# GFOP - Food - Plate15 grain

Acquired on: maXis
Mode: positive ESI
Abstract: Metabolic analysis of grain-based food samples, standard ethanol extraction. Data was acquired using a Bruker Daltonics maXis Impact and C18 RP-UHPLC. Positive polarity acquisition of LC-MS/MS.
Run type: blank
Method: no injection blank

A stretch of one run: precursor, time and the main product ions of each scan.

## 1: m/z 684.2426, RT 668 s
mzs = [99.080, 108.085, 115.074, 117.090, 137.106, 157.105, 157.124, 166.129, 175.132, 195.144, 233.174, 438.286, 447.293, 467.311, 496.333, 496.832, 505.338, 525.857, 554.375, 563.373, 583.396, 679.455];
intensities = [530, 859, 368, 999, 517, 411, 445, 755, 679, 339, 596, 477, 382, 387, 699, 366, 657, 366, 413, 437, 398, 442];

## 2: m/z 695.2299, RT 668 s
mzs = [108.086, 117.089, 380.249, 409.267, 409.768, 435.284, 438.287, 438.786, 447.296, 467.308, 467.805, 496.332, 505.332, 525.349, 554.370, 554.873, 563.377, 583.391, 612.410, 621.414, 679.462, 695.224];
intensities = [111, 248, 135, 171, 126, 92, 316, 125, 208, 343, 125, 201, 115, 197, 193, 104, 120, 155, 144, 110, 118, 999];

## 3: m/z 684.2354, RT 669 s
mzs = [87.043, 108.086, 115.075, 117.092, 157.118, 166.125, 175.129, 186.126, 233.172, 380.245, 389.249, 409.267, 438.288, 447.294, 496.333, 505.335, 516.346, 525.352, 554.378, 563.375, 612.416, 621.415];
intensities = [406, 659, 310, 999, 310, 324, 909, 359, 357, 376, 368, 648, 368, 727, 541, 661, 338, 735, 408, 400, 425, 446];

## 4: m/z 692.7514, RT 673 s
mzs = [117.089, 175.132, 186.123, 380.247, 389.255, 409.268, 438.288, 438.788, 447.290, 467.305, 467.809, 496.333, 496.835, 525.348, 554.377, 554.879, 583.391, 583.892, 612.413, 612.915, 641.433, 679.464];
intensities = [579, 485, 430, 613, 498, 999, 995, 567, 428, 762, 637, 752, 507, 834, 684, 531, 616, 458, 508, 459, 552, 473];

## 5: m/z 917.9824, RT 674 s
mzs = [117.091, 157.121, 175.134, 186.121, 215.145, 380.247, 409.267, 438.286, 438.791, 467.310, 496.331, 496.830, 505.337, 525.349, 525.850, 554.373, 583.391, 612.412, 641.441, 737.506, 795.543, 911.625];
intensities = [999, 415, 384, 451, 441, 416, 454, 792, 375, 849, 894, 480, 415, 536, 448, 814, 427, 723, 577, 542, 427, 476];

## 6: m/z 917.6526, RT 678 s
mzs = [99.081, 117.091, 157.102, 157.122, 175.133, 409.267, 438.287, 467.308, 467.810, 496.330, 496.838, 525.347, 554.365, 583.392, 583.894, 612.414, 641.432, 641.939, 795.549, 853.591, 913.687, 914.694];
intensities = [536, 631, 510, 476, 717, 725, 698, 864, 662, 826, 604, 999, 946, 703, 736, 955, 489, 505, 496, 568, 510, 765];

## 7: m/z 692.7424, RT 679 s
mzs = [117.090, 186.123, 380.244, 389.252, 409.269, 409.772, 435.284, 438.287, 438.789, 447.296, 467.311, 467.806, 496.330, 525.350, 525.855, 554.369, 563.376, 583.391, 583.888, 612.408, 641.434, 679.459];
intensities = [471, 554, 779, 377, 674, 388, 417, 686, 525, 377, 999, 372, 715, 503, 443, 711, 395, 652, 631, 437, 489, 595];

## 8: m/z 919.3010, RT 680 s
mzs = [117.090, 186.123, 215.145, 380.243, 409.768, 438.286, 438.791, 467.309, 496.329, 525.354, 554.369, 554.878, 583.390, 612.417, 612.916, 641.435, 670.458, 699.478, 728.499, 795.550, 853.587, 919.303];
intensities = [92, 81, 64, 75, 64, 103, 74, 121, 128, 120, 123, 73, 84, 82, 63, 106, 93, 76, 67, 62, 93, 999];

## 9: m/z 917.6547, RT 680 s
mzs = [99.081, 117.090, 157.123, 175.131, 186.126, 380.244, 409.268, 438.289, 467.311, 496.330, 496.835, 525.350, 554.373, 554.879, 583.395, 583.893, 612.419, 670.462, 911.628, 913.691, 914.693, 915.696];
intensities = [549, 703, 506, 701, 531, 605, 645, 673, 827, 999, 504, 838, 883, 660, 500, 599, 905, 655, 667, 683, 923, 559];

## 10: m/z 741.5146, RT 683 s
mzs = [115.077, 117.093, 133.085, 157.120, 175.132, 380.253, 389.249, 429.283, 438.289, 467.308, 496.325, 525.351, 525.858, 533.352, 554.374, 583.891, 591.380, 591.890, 620.917, 621.425, 649.937, 739.485];
intensities = [470, 576, 622, 466, 605, 466, 754, 449, 999, 610, 749, 944, 567, 444, 614, 478, 538, 453, 538, 487, 474, 453];

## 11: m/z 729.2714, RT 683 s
mzs = [108.087, 117.089, 157.102, 175.132, 233.176, 335.221, 380.239, 387.243, 409.263, 424.273, 425.942, 435.287, 438.788, 453.290, 467.310, 473.976, 525.346, 540.351, 554.371, 583.901, 612.406, 727.564];
intensities = [277, 259, 290, 376, 275, 238, 358, 252, 348, 355, 271, 302, 271, 379, 361, 324, 298, 238, 299, 291, 302, 999];

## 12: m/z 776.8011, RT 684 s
mzs = [117.090, 133.083, 151.086, 175.133, 186.125, 233.176, 307.264, 319.177, 380.245, 435.291, 438.288, 489.317, 496.331, 525.349, 547.359, 548.349, 554.370, 583.392, 612.917, 627.421, 642.432, 737.505];
intensities = [715, 400, 408, 999, 550, 442, 415, 361, 366, 368, 466, 363, 500, 554, 529, 396, 554, 466, 394, 338, 345, 333];

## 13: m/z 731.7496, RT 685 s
mzs = [115.075, 117.090, 175.132, 215.144, 395.254, 424.274, 438.292, 453.287, 467.304, 482.308, 483.986, 496.332, 525.354, 525.854, 554.368, 569.377, 598.402, 641.436, 656.430, 685.456, 728.568, 731.749];
intensities = [96, 171, 95, 82, 99, 81, 103, 91, 104, 106, 82, 112, 123, 79, 113, 78, 112, 143, 83, 87, 176, 999];

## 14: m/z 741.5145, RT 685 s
mzs = [117.089, 175.130, 233.174, 401.923, 438.287, 446.295, 467.808, 475.804, 496.837, 505.336, 525.345, 554.361, 562.369, 583.895, 591.392, 641.421, 649.436, 649.925, 736.495, 737.498, 739.288, 739.489];
intensities = [999, 634, 882, 469, 504, 504, 613, 773, 452, 443, 421, 617, 500, 421, 730, 491, 552, 452, 508, 426, 513, 795];

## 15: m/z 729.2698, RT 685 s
mzs = [117.088, 175.131, 186.122, 233.172, 245.148, 380.247, 409.267, 435.284, 445.292, 482.315, 496.331, 511.341, 525.352, 554.370, 554.868, 569.376, 583.390, 583.893, 612.419, 639.518, 685.451, 727.563];
intensities = [334, 342, 479, 316, 342, 372, 336, 278, 293, 340, 377, 375, 345, 442, 354, 351, 282, 287, 406, 330, 316, 999];

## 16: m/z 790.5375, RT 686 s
mzs = [115.074, 117.090, 157.123, 175.132, 186.124, 215.147, 233.173, 367.220, 371.240, 409.266, 409.769, 438.288, 445.948, 447.294, 467.308, 505.330, 547.369, 641.942, 686.460, 699.481, 715.476, 790.537];
intensities = [112, 224, 116, 126, 96, 93, 116, 101, 99, 108, 118, 288, 94, 121, 149, 93, 111, 108, 108, 124, 134, 999];

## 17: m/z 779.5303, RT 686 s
mzs = [99.080, 108.085, 115.075, 117.090, 175.131, 186.124, 215.143, 373.227, 409.264, 438.288, 467.307, 496.326, 496.828, 525.358, 548.351, 554.375, 563.379, 606.395, 606.903, 635.417, 671.453, 779.529];
intensities = [104, 67, 70, 182, 141, 134, 67, 85, 125, 102, 67, 122, 93, 101, 70, 83, 68, 69, 78, 95, 94, 999];

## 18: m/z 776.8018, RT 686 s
mzs = [99.079, 117.092, 175.132, 233.178, 429.283, 445.294, 469.968, 496.331, 508.670, 508.999, 519.332, 525.350, 525.842, 547.362, 547.706, 548.346, 566.704, 583.390, 635.418, 679.454, 693.461, 731.995];
intensities = [740, 721, 999, 821, 563, 594, 586, 721, 629, 652, 690, 775, 528, 540, 586, 602, 605, 690, 540, 629, 640, 559];

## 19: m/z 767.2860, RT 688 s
mzs = [117.091, 185.109, 186.123, 233.176, 234.181, 244.163, 409.769, 447.296, 467.307, 496.847, 525.344, 547.356, 548.350, 554.872, 555.368, 583.398, 584.384, 612.910, 700.475, 728.503, 731.502, 765.511];
intensities = [761, 467, 999, 916, 449, 506, 440, 475, 497, 484, 607, 475, 484, 700, 590, 911, 664, 471, 453, 449, 440, 462];

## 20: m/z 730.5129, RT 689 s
mzs = [108.087, 117.090, 175.131, 380.247, 389.250, 395.252, 409.265, 438.288, 438.787, 467.313, 482.316, 525.351, 540.355, 554.371, 583.898, 612.908, 627.921, 641.439, 670.453, 685.448, 727.567, 728.561];
intensities = [431, 365, 563, 500, 343, 345, 301, 591, 378, 438, 589, 301, 378, 355, 323, 416, 357, 339, 424, 325, 999, 369];

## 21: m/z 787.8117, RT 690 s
mzs = [117.090, 157.122, 175.134, 184.076, 186.122, 244.165, 409.272, 435.285, 438.292, 438.793, 445.948, 454.281, 467.313, 496.332, 503.995, 525.346, 554.371, 554.871, 583.397, 612.415, 699.475, 785.545];
intensities = [474, 494, 461, 392, 477, 390, 390, 375, 787, 441, 525, 375, 579, 520, 367, 680, 385, 507, 999, 431, 449, 370];

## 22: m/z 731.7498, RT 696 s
mzs = [117.092, 175.132, 395.249, 409.266, 424.271, 438.288, 438.797, 447.297, 453.294, 467.310, 496.329, 496.836, 525.351, 540.358, 554.374, 569.382, 598.400, 598.900, 612.416, 613.410, 627.422, 731.749];
intensities = [72, 68, 93, 59, 82, 58, 63, 63, 81, 107, 87, 84, 76, 58, 60, 75, 57, 80, 101, 63, 59, 999];

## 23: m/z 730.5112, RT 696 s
mzs = [117.092, 175.132, 233.174, 313.200, 380.244, 389.257, 409.268, 438.291, 445.287, 447.293, 482.313, 489.323, 496.332, 511.333, 525.355, 540.351, 554.371, 569.373, 583.391, 598.394, 641.438, 656.439];
intensities = [639, 776, 525, 431, 470, 486, 596, 999, 562, 440, 816, 470, 788, 672, 739, 654, 672, 837, 767, 522, 434, 623];

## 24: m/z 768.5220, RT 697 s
mzs = [87.043, 99.081, 115.076, 117.091, 137.104, 175.132, 186.124, 233.175, 409.267, 438.285, 447.298, 460.303, 489.323, 496.331, 525.357, 554.373, 555.361, 584.397, 642.423, 671.450, 731.525, 768.522];
intensities = [95, 122, 93, 157, 107, 142, 176, 133, 100, 102, 107, 100, 106, 126, 113, 135, 100, 100, 111, 185, 117, 999];

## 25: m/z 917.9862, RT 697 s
mzs = [99.078, 117.091, 175.134, 186.122, 307.265, 380.245, 409.265, 438.289, 438.791, 467.310, 467.813, 496.331, 525.352, 525.854, 554.377, 554.873, 583.396, 612.411, 612.909, 641.935, 795.545, 853.588];
intensities = [477, 857, 569, 482, 470, 511, 688, 583, 553, 999, 522, 846, 915, 689, 628, 679, 826, 537, 414, 677, 646, 493];

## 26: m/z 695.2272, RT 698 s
mzs = [175.135, 351.222, 371.240, 380.243, 389.250, 409.268, 438.287, 467.309, 467.813, 496.329, 496.835, 525.355, 554.375, 554.873, 583.398, 583.897, 612.420, 612.921, 621.410, 641.438, 679.460, 695.224];
intensities = [49, 61, 76, 74, 63, 122, 130, 122, 52, 123, 59, 93, 96, 94, 89, 87, 75, 62, 80, 53, 71, 999];

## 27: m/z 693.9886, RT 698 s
mzs = [175.133, 380.243, 380.743, 389.254, 409.261, 415.937, 438.289, 438.789, 447.290, 467.309, 496.331, 525.349, 525.855, 554.372, 554.871, 583.391, 583.894, 612.410, 612.914, 641.432, 670.457, 679.460];
intensities = [475, 747, 371, 440, 531, 355, 663, 537, 431, 999, 772, 633, 492, 779, 579, 904, 500, 823, 484, 538, 403, 484];

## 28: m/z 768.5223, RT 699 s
mzs = [117.090, 133.084, 157.120, 175.131, 186.124, 215.144, 233.173, 409.267, 429.279, 438.284, 468.303, 474.978, 482.317, 494.317, 525.349, 533.350, 554.366, 641.436, 663.451, 699.463, 765.515, 768.521];
intensities = [230, 100, 134, 159, 137, 103, 90, 166, 87, 90, 97, 97, 99, 90, 94, 90, 145, 84, 104, 87, 84, 999];

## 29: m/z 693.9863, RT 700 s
mzs = [380.245, 389.248, 409.263, 438.288, 438.790, 447.296, 467.309, 493.329, 496.331, 496.832, 525.352, 554.371, 554.870, 583.393, 612.412, 612.912, 621.413, 641.430, 641.939, 670.455, 670.959, 679.463];
intensities = [588, 349, 587, 999, 321, 434, 746, 290, 453, 480, 703, 854, 403, 655, 436, 300, 483, 316, 417, 434, 409, 532];

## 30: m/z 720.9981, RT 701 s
mzs = [99.079, 157.121, 175.133, 215.148, 313.201, 351.226, 380.247, 409.266, 424.279, 431.280, 438.288, 447.291, 489.322, 496.337, 505.345, 518.339, 525.354, 554.366, 576.381, 612.907, 641.424, 720.993];
intensities = [157, 220, 205, 173, 176, 182, 211, 306, 131, 161, 131, 157, 164, 162, 126, 180, 160, 167, 135, 217, 216, 999];
